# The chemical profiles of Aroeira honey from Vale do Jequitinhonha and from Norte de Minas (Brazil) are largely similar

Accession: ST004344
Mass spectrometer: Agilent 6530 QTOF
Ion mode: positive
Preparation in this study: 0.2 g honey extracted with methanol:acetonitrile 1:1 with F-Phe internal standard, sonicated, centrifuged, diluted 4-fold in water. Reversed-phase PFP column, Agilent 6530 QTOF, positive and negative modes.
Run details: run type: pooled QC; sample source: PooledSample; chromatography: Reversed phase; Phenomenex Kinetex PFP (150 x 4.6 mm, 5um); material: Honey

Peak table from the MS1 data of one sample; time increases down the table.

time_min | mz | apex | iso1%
3.44 | 104.009 | 1.4e3 | -
3.45 | 122.097 | 2.3e3 | -
3.46 | 207.033 | 1.3e3 | -
3.46 | 142.947 | 1.1e3 | -
3.46 | 275.109 | 1.0e3 | -
3.47 | 134.062 | 1.2e3 | -
3.48 | 137.965 | 1.3e3 | -
3.48 | 315.156 | 1.0e3 | -
3.49 | 146.081 | 1.3e3 | -
3.49 | 280.135 | 1.2e3 | -
3.50 | 110.071 | 1.7e3 | -
3.51 | 391.285 | 2.1e3 | -
3.51 | 245.068 | 1.4e3 | -
3.51 | 174.993 | 1.0e3 | -
3.51 | 298.118 | 1.0e3 | -
3.53 | 158.996 | 1.8e3 | -
3.53 | 193.931 | 1.2e3 | -
3.53 | 114.062 | 1.1e3 | -
3.54 | 124.040 | 1.7e3 | -
3.54 | 112.954 | 1.2e3 | -
3.54 | 122.967 | 1.6e3 | -
3.56 | 133.928 | 1.3e3 | -
3.57 | 196.951 | 1.2e3 | -
3.57 | 187.019 | 1.1e3 | -
3.59 | 122.097 | 3.6e3 | -
3.59 | 109.943 | 2.3e3 | -
3.59 | 125.927 | 1.5e3 | -
3.59 | 158.999 | 1.3e3 | -
3.59 | 441.804 | 1.2e3 | -
3.60 | 315.160 | 1.5e3 | -
3.60 | 119.086 | 1.2e3 | -
3.61 | 121.029 | 3.6e3 | -
3.61 | 279.158 | 1.6e3 | -
3.61 | 261.039 | 1.3e3 | -
3.61 | 135.081 | 1.1e3 | -
3.61 | 109.101 | 1.1e3 | -
3.62 | 315.155 | 1.7e3 | -
3.62 | 273.183 | 1.4e3 | -
3.62 | 255.270 | 1.2e3 | -
3.63 | 297.241 | 2.6e3 | 27
3.64 | 158.996 | 1.8e3 | -
3.64 | 141.003 | 1.8e3 | -
3.64 | 180.977 | 1.2e3 | -
3.64 | 256.082 | 1.8e3 | -
3.64 | 445.796 | 1.1e3 | -
3.65 | 256.084 | 1.4e3 | -
3.66 | 315.088 | 1.1e3 | -
3.67 | 238.071 | 2.3e3 | -
3.67 | 134.062 | 1.2e3 | -
3.68 | 112.956 | 1.5e3 | -
3.68 | 167.997 | 1.0e3 | -
3.69 | 130.050 | 4.2e3 | -
3.70 | 303.069 | 4.5e3 | -
3.70 | 137.046 | 3.3e3 | -
3.70 | 347.094 | 1.9e3 | -
3.70 | 262.127 | 1.4e3 | -
3.70 | 244.942 | 2.0e3 | -
3.70 | 167.034 | 1.7e3 | -
3.71 | 414.270 | 2.1e3 | -
3.71 | 110.068 | 1.3e3 | -
3.71 | 226.072 | 1.2e3 | -
3.71 | 309.123 | 1.0e3 | -
3.73 | 161.060 | 2.3e3 | -
3.73 | 152.983 | 1.7e3 | -
3.74 | 140.986 | 1.1e3 | -
3.75 | 113.000 | 1.3e3 | -
3.75 | 441.803 | 1.3e3 | -
3.75 | 250.883 | 1.1e3 | -
3.76 | 279.159 | 2.2e3 | -
3.76 | 105.034 | 1.5e3 | -
3.76 | 130.993 | 1.1e3 | -
3.77 | 122.097 | 3.7e3 | -
3.77 | 393.298 | 2.5e3 | -
3.77 | 329.173 | 2.4e3 | -
3.77 | 109.944 | 2.3e3 | -
3.77 | 276.145 | 1.2e3 | -
3.77 | 255.270 | 1.1e3 | -
3.78 | 234.149 | 1.6e3 | -
3.78 | 301.190 | 1.5e3 | -
3.80 | 116.071 | 1.8e3 | -
3.81 | 141.958 | 1.3e3 | -
3.81 | 111.045 | 1.2e3 | -
3.81 | 273.183 | 1.2e3 | -
3.81 | 392.288 | 1.4e3 | -
3.81 | 419.314 | 1.1e3 | -
3.81 | 127.074 | 1.1e3 | -
3.82 | 347.095 | 1.4e3 | -
3.82 | 116.930 | 1.2e3 | -
3.83 | 391.285 | 2.6e3 | -
3.83 | 193.929 | 1.4e3 | -
3.84 | 152.070 | 1.5e3 | -
3.84 | 233.136 | 1.3e3 | -
3.84 | 226.070 | 1.2e3 | -
3.85 | 170.996 | 1.8e3 | -
3.86 | 110.071 | 1.9e3 | -
3.86 | 116.072 | 1.9e3 | -
3.86 | 315.157 | 1.3e3 | -
3.88 | 243.941 | 1.4e3 | -
3.88 | 353.302 | 1.4e3 | -
3.88 | 441.297 | 1.2e3 | -
